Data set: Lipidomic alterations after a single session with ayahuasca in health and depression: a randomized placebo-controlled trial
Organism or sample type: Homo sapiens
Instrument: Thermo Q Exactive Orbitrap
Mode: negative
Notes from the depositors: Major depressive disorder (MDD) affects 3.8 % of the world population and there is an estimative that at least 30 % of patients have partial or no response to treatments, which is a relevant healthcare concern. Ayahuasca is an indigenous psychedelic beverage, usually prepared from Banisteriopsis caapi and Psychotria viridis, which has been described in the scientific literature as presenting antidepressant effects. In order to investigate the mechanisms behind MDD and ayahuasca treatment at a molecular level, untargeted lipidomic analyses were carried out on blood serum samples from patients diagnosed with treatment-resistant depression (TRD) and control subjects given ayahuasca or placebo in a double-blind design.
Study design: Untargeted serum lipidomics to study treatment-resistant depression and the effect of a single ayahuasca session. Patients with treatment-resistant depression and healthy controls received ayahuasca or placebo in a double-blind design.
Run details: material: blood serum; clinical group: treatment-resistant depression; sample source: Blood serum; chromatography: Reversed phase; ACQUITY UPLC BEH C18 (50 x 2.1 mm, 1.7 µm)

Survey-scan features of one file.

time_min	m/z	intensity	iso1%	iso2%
9.37	343.176	1.2e5	-	-
9.37	246.994	1.1e5	-	-
9.37	597.349	1.0e5	-	-
9.38	471.292	2.4e5	-	-
9.38	802.265	1.3e5	-	-
9.38	517.280	1.3e5	-	-
9.38	461.240	1.2e5	-	-
9.38	314.915	9.1e4	-	-
9.39	465.263	2.8e5	-	-
9.39	401.219	1.5e5	-	-
9.39	463.328	1.5e5	-	-
9.39	558.303	1.4e5	-	-
9.39	651.247	1.1e5	-	-
9.41	141.011	2.7e5	-	-
9.41	239.129	1.8e5	-	-
9.41	403.234	1.6e5	-	-
9.41	378.985	1.3e5	-	-
9.41	165.041	1.2e5	-	-
9.41	345.192	1.0e5	-	-
9.41	317.197	1.0e5	-	-
9.41	155.108	9.7e4	-	-
9.42	512.327	1.4e5	-	-
9.42	333.156	1.2e5	-	-
9.42	548.258	1.1e5	-	-
9.43	479.375	1.7e5	-	-
9.43	183.005	1.3e5	-	-
9.43	255.124	1.3e5	-	-
9.43	241.181	1.3e5	-	-
9.43	496.341	1.2e5	-	-
9.43	356.965	1.2e5	-	-
9.43	375.166	1.1e5	-	-
9.43	217.021	8.9e4	-	-
9.44	465.335	4.0e5	-	-
9.44	303.181	1.2e5	-	-
9.44	209.934	1.2e5	-	-
9.44	267.233	1.2e5	-	-
9.44	291.008	1.1e5	-	-
9.45	200.174	1.5e5	-	-
9.45	692.339	1.2e5	-	-
9.45	219.999	1.2e5	-	-
9.47	259.119	1.4e5	-	-
9.47	433.209	8.6e4	-	-
9.48	486.310	1.2e5	-	-
9.48	347.171	8.7e4	-	-
9.49	202.030	2.7e5	-	-
9.49	276.932	1.2e5	-	-
9.49	593.317	1.2e5	-	-
9.49	465.569	1.2e5	-	-
9.49	141.092	1.1e5	-	-
9.49	204.026	1.1e5	-	-
9.49	371.171	1.0e5	-	-
9.49	117.056	9.9e4	-	-
9.49	659.550	9.3e4	-	-
9.49	521.278	8.7e4	-	-
9.49	315.928	7.8e4	-	-
9.50	853.590	1.3e5	-	-
9.50	229.045	1.3e5	-	-
9.50	445.244	1.1e5	-	-
9.50	293.891	1.1e5	-	-
9.50	778.587	8.9e4	-	-
9.51	125.043	8.6e4	-	-
9.53	169.017	1.4e5	-	-
9.53	141.024	1.2e5	-	-
9.53	315.181	9.6e4	-	-
9.53	341.196	8.8e4	-	-
9.53	405.213	7.8e4	-	-
9.54	217.017	1.7e5	-	-
9.54	126.905	1.6e5	-	-
9.54	535.386	1.3e5	-	-
9.54	126.987	1.2e5	-	-
9.54	301.166	1.1e5	-	-
9.54	216.005	8.9e4	-	-
9.55	920.632	1.7e5	-	-
9.55	563.284	1.5e5	-	-
9.55	327.254	1.3e5	-	-
9.55	168.030	1.1e5	-	-
9.55	344.999	8.8e4	-	-
9.55	227.093	8.7e4	-	-
9.56	209.969	1.4e5	-	-
9.56	457.245	1.1e5	-	-
9.56	336.952	1.1e5	-	-
9.56	509.316	9.5e4	-	-
9.56	231.087	9.5e4	-	-
9.56	517.280	8.4e4	-	-
9.58	140.972	1.4e5	-	-
9.58	765.340	1.4e5	-	-
9.58	361.187	1.2e5	-	-
9.58	215.165	1.1e5	-	-
9.58	375.203	8.8e4	-	-
9.58	742.299	8.8e4	-	-
9.58	472.917	7.8e4	-	-
9.59	141.011	2.5e5	-	-
9.59	418.326	1.4e5	-	-
9.59	157.051	1.1e5	-	-
9.59	478.986	9.5e4	-	-
9.60	457.999	1.5e5	-	-
9.60	178.096	1.2e5	-	-
9.60	375.166	1.1e5	-	-
9.60	245.103	1.1e5	-	-
9.60	336.910	1.1e5	-	-
